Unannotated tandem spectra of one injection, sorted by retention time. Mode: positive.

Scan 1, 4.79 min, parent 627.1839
m/z	intensidade
567.2552	100
239.0081	38
583.0643	36
450.9759	34
359.1964	21

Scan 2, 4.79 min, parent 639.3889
m/z	intensidade
622.3157	100
510.1903	22
566.2524	18
509.1860	8
454.1266	5
336.1816	3
279.1151	3
453.1242	3
565.2504	3
223.0518	3
335.1781	3
621.3129	2
272.2095	2
280.1188	2
224.0558	2
271.2050	1
620.3434	1

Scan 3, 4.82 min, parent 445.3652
m/z	intensidade
445.3683	100
428.3651	20
427.3597	12
307.3000	8
417.3727	7
167.0721	6
385.3448	5
165.0916	4
179.0709	4
221.1124	3
289.3019	3
149.1303	3
301.2159	3
429.0910	3
217.1199	3
195.0361	3
139.0756	2
137.0589	2
203.1070	2
341.0208	2
151.0739	2
69.0759	2

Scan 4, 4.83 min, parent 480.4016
m/z	intensidade
463.3792	100
480.4064	70
402.3384	59
403.3583	52
445.3723	13
167.0703	12
385.3477	12
337.3469	8
125.0599	7
137.0600	7
127.0390	6
427.3609	5
319.3371	4
420.3481	4
420.3902	3
123.1176	3
111.1187	3
399.3678	3
347.2942	3
409.3486	2
161.0971	2
207.1378	2

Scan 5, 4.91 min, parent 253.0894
m/z	intensidade
195.0361	100
116.9682	76
59.0638	44
253.0895	9
134.9784	6
114.9530	3
152.9890	3
88.9380	2

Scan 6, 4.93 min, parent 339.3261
m/z	intensidade
339.3282	100
256.9633	27
267.2712	19
195.0351	7
95.0869	7
57.0733	6
71.0882	6
321.2713	6
279.0137	6
59.0633	5
279.0269	5
297.2225	5
81.0718	5
219.0224	4
127.0851	4
297.1806	4
158.9976	4
98.9775	4
256.1287	4
218.9637	4
237.0867	4
237.1209	4

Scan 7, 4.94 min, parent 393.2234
m/z	intensidade
149.0235	100
195.0366	32
393.2262	23
167.0316	17
310.1560	12
116.9681	11
151.0294	10
217.0167	10
376.2590	10
261.1471	8
232.9808	5
199.1490	5
152.9868	4
150.0282	4
148.8917	4
376.2740	3
293.0039	3
71.0906	1

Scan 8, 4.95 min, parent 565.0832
m/z	intensidade
371.0558	100
195.0360	30
329.0088	15
565.0840	9
310.9980	6
353.0433	3
268.9505	3
116.9693	3
295.0026	1
159.0159	1

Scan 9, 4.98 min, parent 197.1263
m/z	intensidade
116.9687	100
197.1294	98
113.0362	41
117.9701	29
118.9727	27
155.0804	24
134.9800	12
113.0459	10
136.9827	8
114.9530	8
90.9190	7
137.1074	4
91.0529	3

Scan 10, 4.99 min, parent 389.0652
m/z	intensidade
195.0365	100
116.9686	33
371.0550	17
389.0656	5
134.9788	5
152.9893	2
329.0081	2

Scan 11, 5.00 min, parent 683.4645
m/z	intensidade
683.4691	100
623.3171	51
622.3121	28
195.0353	14
623.2605	14
488.9520	11
567.2662	8
509.1887	6
511.1831	6
410.2770	3
59.0677	3
623.1742	2

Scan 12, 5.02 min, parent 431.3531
m/z	intensidade
237.0826	100
195.0358	59
431.3524	35
116.9681	19
167.0692	3
134.9774	3
413.3409	3
152.9929	2
207.0990	2
403.3629	2
151.0752	2
181.0868	1

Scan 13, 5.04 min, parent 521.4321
m/z	intensidade
195.0375	100
59.0627	60
59.0720	57
59.0680	36
185.1190	26
503.4018	14

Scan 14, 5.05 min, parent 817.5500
m/z	intensidade
817.5515	100
688.3945	31
219.1734	16
744.4557	15
800.5209	12
526.2921	9
470.2268	8
632.3289	8
179.1053	5
163.1113	4
364.1909	4
184.0733	4
582.3514	3
195.0356	2
576.2621	2
346.1756	2
799.5507	1
452.2130	1
468.7637	1
235.1701	1
308.1219	1
814.9266	1

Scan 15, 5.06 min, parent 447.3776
m/z	intensidade
429.3943	100
447.3765	44
195.0359	20
253.0923	10
116.9690	6
59.0639	5
139.0760	4
203.1363	4
309.3077	4
175.1058	3
124.1221	2
69.0755	2
253.0801	2
179.1750	2
96.0870	1

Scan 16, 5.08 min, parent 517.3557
m/z	intensidade
517.3488	100
429.3333	16
195.0410	11
456.9452	9
431.3283	3

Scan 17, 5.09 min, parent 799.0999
m/z	intensidade
411.0482	100
587.0525	95
781.0868	55
217.0178	49
605.0753	35
799.1096	16
545.0116	8
184.0712	5
184.0789	5
605.1165	3
607.0621	2
762.8795	2
502.9594	2
484.9709	1
393.0290	1
780.9996	1
185.0801	1
324.9268	1

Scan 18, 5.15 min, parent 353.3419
m/z	intensidade
353.3437	100
232.9826	90
293.0050	52
69.0724	47
148.8889	21
285.2801	17
195.0370	16
146.8738	14
250.9946	10
127.0897	6
293.1511	5
268.2050	4
116.9669	4
252.1545	4
59.0625	4
311.0150	4
71.0878	3
167.0691	3
135.1179	2
233.9940	2
190.9015	2
159.1118	2

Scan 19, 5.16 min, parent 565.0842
m/z	intensidade
371.0556	100
195.0361	27
329.0083	15
565.0848	8
310.9972	5
268.9513	3
353.0446	3
116.9689	3
295.0016	2

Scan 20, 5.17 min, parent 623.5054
m/z	intensidade
623.5032	100
567.2586	9
511.1971	7
528.2178	4
195.0375	4
279.1099	4
545.2723	3
545.2844	2
563.3161	2
455.1270	2
272.2165	2
337.1803	2
566.2444	2
510.2043	1
429.1074	1
337.2723	1
184.0725	1
116.9689	1
605.4675	1
594.4147	1
232.9841	1
509.1868	1

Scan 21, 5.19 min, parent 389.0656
m/z	intensidade
195.0363	100
116.9683	32
371.0553	17
389.0654	5
134.9789	5
152.9890	3
329.0076	2

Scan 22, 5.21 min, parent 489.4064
m/z	intensidade
489.4042	100
59.0637	22
195.0372	21
59.0699	13
447.3725	10
431.3498	9
295.0003	8
429.3672	7
401.3625	6
369.0522	5
341.0218	5
279.0992	5
417.3227	4
429.1524	3
116.9659	2
237.0814	2
177.0943	2

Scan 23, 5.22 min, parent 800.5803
m/z	intensidade
800.5740	100
184.0731	14
782.5648	5
741.4636	2
445.2269	2
444.2185	2
600.5074	2
651.4361	1
681.4283	1
797.9686	1
740.5082	1
798.0457	1
599.5239	1
681.4457	1
503.2967	1
504.3035	1
430.3782	1
617.4525	1
599.4925	1
798.1476	1
219.1717	1
429.3804	1

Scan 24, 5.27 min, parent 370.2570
m/z	intensidade
370.2596	100
361.2498	36
162.9500	30
340.7371	7
262.2478	7
244.2114	6
195.0371	6
222.0286	4
155.0826	3
180.9572	2
86.1016	1

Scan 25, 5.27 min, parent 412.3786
m/z	intensidade
217.0198	100
218.0241	98
297.2819	37
412.3739	36
232.9851	34
156.1454	26
195.0380	15
293.0005	15
184.0759	12
297.2996	7
69.0896	7
109.1002	7
59.0624	7
230.2503	7
148.8936	5
84.0821	2

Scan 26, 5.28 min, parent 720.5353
m/z	intensidade
720.5337	100
500.4811	11
691.0003	9
518.4921	8
691.0399	4
184.0736	3
346.0159	1
86.0957	1

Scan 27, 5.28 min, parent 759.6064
m/z	intensidade
701.5657	100
184.0731	43
185.0790	5
741.5072	4
701.3926	3
700.4813	3
699.4252	3
124.9990	3
184.1031	2
393.3185	2

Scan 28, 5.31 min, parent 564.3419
m/z	intensidade
564.3444	100
219.1736	76
346.1784	47
260.1666	28
217.1602	4
260.1959	2
203.1273	2
371.0471	2
195.0360	1

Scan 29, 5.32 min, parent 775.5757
m/z	intensidade
775.5767	100
184.0735	32
715.4682	3
715.4445	3
444.2193	2
445.2089	2
657.5085	1
217.0189	1
757.5842	1
186.1775	1
186.0832	1
442.2049	1

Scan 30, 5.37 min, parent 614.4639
m/z	intensidade
555.1702	100
579.3746	62
563.3344	41
597.3762	40
283.0488	37
521.2496	32
281.0142	32
195.0358	23
309.0540	21
59.0634	12
281.0269	12
299.0873	8
266.9957	8
282.0494	4
215.1142	3
196.0389	3

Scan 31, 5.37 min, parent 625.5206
m/z	intensidade
195.0363	100
625.5190	59
116.9680	7
339.2893	7
431.3551	4
134.9800	2
152.9895	1

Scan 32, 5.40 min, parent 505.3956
m/z	intensidade
505.3967	100
445.3756	29
59.0631	17
427.3614	10
167.0710	9
59.0727	7
195.0329	7
166.0920	6
191.1097	3
189.1258	3
209.0788	3
463.3804	3
289.2560	2
147.1214	1

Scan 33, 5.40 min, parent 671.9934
m/z	intensidade
441.9890	100
618.0070	57
636.0215	36
477.9640	19
671.9872	17
636.0005	6
371.8674	5
195.0320	3
339.8958	3
442.0230	2
515.9030	2

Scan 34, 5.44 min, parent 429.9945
m/z	intensidade
165.0913	100
149.0962	20
205.1218	18
163.1122	17
191.1062	16
177.0936	16
411.3595	14
219.1380	10
401.3558	9
303.2301	9
137.0964	8
317.2542	7
359.2979	7
175.1093	6
345.2816	6
177.1312	5
71.0907	5
373.3064	5
201.1294	5
215.1384	4
166.0950	4
275.1997	4

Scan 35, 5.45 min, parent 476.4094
m/z	intensidade
431.3527	100
167.0725	25
237.0895	23
165.0883	13
431.3249	13
432.3435	8
185.0884	8
459.2719	6
207.0977	6
189.0891	6
57.0738	3
195.0426	3

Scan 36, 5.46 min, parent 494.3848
m/z	intensidade
494.3861	100
453.3916	84
476.3721	12
453.3394	12
435.3858	8
405.3673	8
447.3673	7
419.3549	5
453.1848	4
192.0662	3
429.3482	3
187.0366	3
139.0635	3
404.3517	3
168.0796	2
476.3908	2
453.4400	2
195.0367	2
435.4110	2
141.0561	1
125.0596	1
69.0730	1

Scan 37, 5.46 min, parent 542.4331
m/z	intensidade
542.4321	100
507.3341	49
114.0666	27
225.0103	10
222.9878	10
194.9609	7
444.3872	6
253.0622	4

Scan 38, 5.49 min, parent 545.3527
m/z	intensidade
545.3517	100
527.3380	46
485.3381	25
509.3252	7
485.2579	6
307.2315	2
509.3666	1
427.0118	1

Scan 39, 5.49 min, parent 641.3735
m/z	intensidade
195.0361	100
641.3807	16
452.3650	10
116.9700	8
371.0609	6
581.2544	5
389.0641	3
134.9816	3
433.0244	2

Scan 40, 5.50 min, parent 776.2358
m/z	intensidade
776.2332	100
371.1006	45
355.0710	38
445.1184	26
429.0893	22
503.1084	18
281.0533	17
341.0185	17
741.1887	17
519.1448	8
266.9999	7
297.0846	7
184.0734	6
223.0640	4
593.1686	4
741.2249	3
415.0338	3
389.1108	3
149.0473	2
463.1397	2
221.0900	2
355.1009	1

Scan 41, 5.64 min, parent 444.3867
m/z	intensidade
444.3848	100
427.3806	32
185.1162	23
166.0858	10
315.2521	7
149.1100	5
57.0740	5
129.0569	5
139.1092	4
203.1186	4
165.0871	3
111.1231	3
203.1277	3
149.0962	2
178.0891	2
297.2443	2
69.0739	1
203.1045	1
185.1380	1

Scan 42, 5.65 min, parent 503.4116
m/z	intensidade
503.4136	100
431.3492	58
443.3540	25
195.0350	15
425.3387	12
207.0998	12
167.0707	11
415.3295	10
473.4096	8
445.3736	8
137.0611	6
165.0943	5
179.0729	3
121.1004	3
461.4396	3
83.0854	2
191.1105	2

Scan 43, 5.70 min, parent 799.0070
m/z	intensidade
411.0482	100
219.1750	46
217.0198	38
605.0728	34
781.0598	27
587.0560	20
778.5962	19
184.0789	18
781.0826	18
604.3451	3
599.5138	3

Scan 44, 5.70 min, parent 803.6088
m/z	intensidade
219.1751	100
220.1784	79
786.5349	31
221.1812	19
184.0740	10
730.4725	4
744.4691	4
620.4727	3
801.0212	2
203.1435	2
204.1470	1

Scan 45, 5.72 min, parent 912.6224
m/z	intensidade
854.5721	100
852.5536	25
184.0736	12
827.5362	8
793.4763	7
718.5981	7
652.5246	6
669.4919	6
718.5361	5
652.5543	4
526.3254	4
795.4937	3
608.3309	3
825.5781	2
827.5826	2
806.5006	1
804.5389	1
584.3227	1
859.4708	1

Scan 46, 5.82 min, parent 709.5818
m/z	intensidade
709.5867	100
650.5083	31
526.5169	18
502.4936	7
496.5017	4
280.2650	1
496.5311	1

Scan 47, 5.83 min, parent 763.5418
m/z	intensidade
705.5852	100
666.4910	58
703.5803	46
184.0725	45
733.5626	38
704.5753	31
725.5662	29
473.7874	24
705.5621	17
704.0009	17
733.5368	15
444.2219	13
186.0768	9
185.0728	2

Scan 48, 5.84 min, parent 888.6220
m/z	intensidade
628.5414	100
830.5742	39
627.5388	16
341.3061	7
342.3101	6
184.0739	5
626.5471	1

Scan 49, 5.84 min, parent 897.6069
m/z	intensidade
703.5788	100
184.0732	24
897.6093	18

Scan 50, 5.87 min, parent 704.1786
m/z	intensidade
184.0742	100
125.0009	6
685.5621	4
185.0769	3
86.0986	3
701.3304	1
686.5720	1
701.3584	1

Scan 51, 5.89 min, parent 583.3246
m/z	intensidade
341.3077	100
195.0381	76
583.3264	72
371.0580	41
565.3173	38
155.0101	19
421.2716	17
389.0746	16
329.0011	9
429.3175	8
116.9693	5
195.0589	4
389.0597	4
411.0529	3
317.0749	3
565.0815	3
565.1050	3
137.1298	3
95.0849	2
243.0300	2
57.0707	2
195.8089	2

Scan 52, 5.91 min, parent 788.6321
m/z	intensidade
788.6283	100
647.5051	34
184.0733	22
603.5373	4
361.2747	3
599.5050	1
770.6199	1
605.5156	1
729.5048	1
330.2745	1
203.1800	1

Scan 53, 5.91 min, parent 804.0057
m/z	intensidade
745.5621	100
184.0740	60
745.4907	23
782.5822	13
647.4906	7
621.4827	7
803.9996	6
778.5604	6
729.5129	6
747.3080	5
743.1992	5
219.1769	4
221.0542	3
783.5513	3
657.0049	3
647.5193	3
185.0771	2
86.0970	2

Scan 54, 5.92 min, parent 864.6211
m/z	intensidade
806.5721	100
864.6241	28
184.0737	13
604.5417	3

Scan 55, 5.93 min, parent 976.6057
m/z	intensidade
782.5705	100
976.5979	36
184.0733	11
782.5013	1
627.5355	1

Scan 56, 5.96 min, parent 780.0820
m/z	intensidade
184.0737	100
125.0007	6
780.0815	4
596.4799	3
751.5851	3
720.4694	2
761.6096	2
777.1498	2
568.5073	1
729.5399	1
86.0984	1
777.1259	1
759.4094	1
659.9879	1
186.0763	1

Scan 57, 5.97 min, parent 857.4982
m/z	intensidade
184.0740	100
857.5012	84
782.5676	13
185.0787	9
839.6143	8
797.4546	7
827.5257	6
703.3249	5
840.5673	4
799.5829	4
839.4164	4
104.1070	4
577.2635	4
854.8284	3
830.5326	3
772.5030	3
811.5945	3
472.2457	3
541.2142	3

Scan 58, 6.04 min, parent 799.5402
m/z	intensidade
627.5357	100
184.0729	85
411.0458	33
587.0580	31
616.5277	21
217.0142	17
341.3097	16
605.0694	16
185.0784	12
184.0890	12
781.5690	6
361.2748	4

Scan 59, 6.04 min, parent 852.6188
m/z	intensidade
852.6169	100
646.4924	17
184.0731	14
834.6000	12
770.4790	11
624.5012	4
829.5656	4
794.5695	4
669.4805	3
645.4778	3
793.4845	3
623.4813	2
770.5105	2
794.6177	1
769.4785	1
185.0819	1
550.3372	1
826.5435	1
146.9856	1
669.5991	1
646.5411	1
645.4958	1

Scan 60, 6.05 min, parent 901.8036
m/z	intensidade
901.8129	100
602.5198	52
641.5601	36
601.5142	25
603.5293	18
707.5548	16
828.5543	14
184.0754	13
884.8065	11
604.5383	10
628.5441	9
604.5632	4
185.0765	3
707.5848	3

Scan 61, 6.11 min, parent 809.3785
m/z	intensidade
184.0734	100
185.0770	33
186.0778	18
807.0116	6
125.0008	3

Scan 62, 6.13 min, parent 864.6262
m/z	intensidade
806.5735	100
184.0732	14
864.6258	13

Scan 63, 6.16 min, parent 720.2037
m/z	intensidade
184.0737	100
185.0767	35
186.0785	14
124.9988	5
701.5897	3
86.0994	2
717.3345	2
126.0031	1

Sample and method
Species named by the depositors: Homo sapiens/Rattus norvegicus
Study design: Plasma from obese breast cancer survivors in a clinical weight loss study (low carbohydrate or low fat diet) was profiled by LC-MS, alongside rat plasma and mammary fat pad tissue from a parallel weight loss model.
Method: QTOF positive mode
Project: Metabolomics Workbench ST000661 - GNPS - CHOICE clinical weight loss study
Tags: Metabolomics Workbench, ST000661, MS analysis
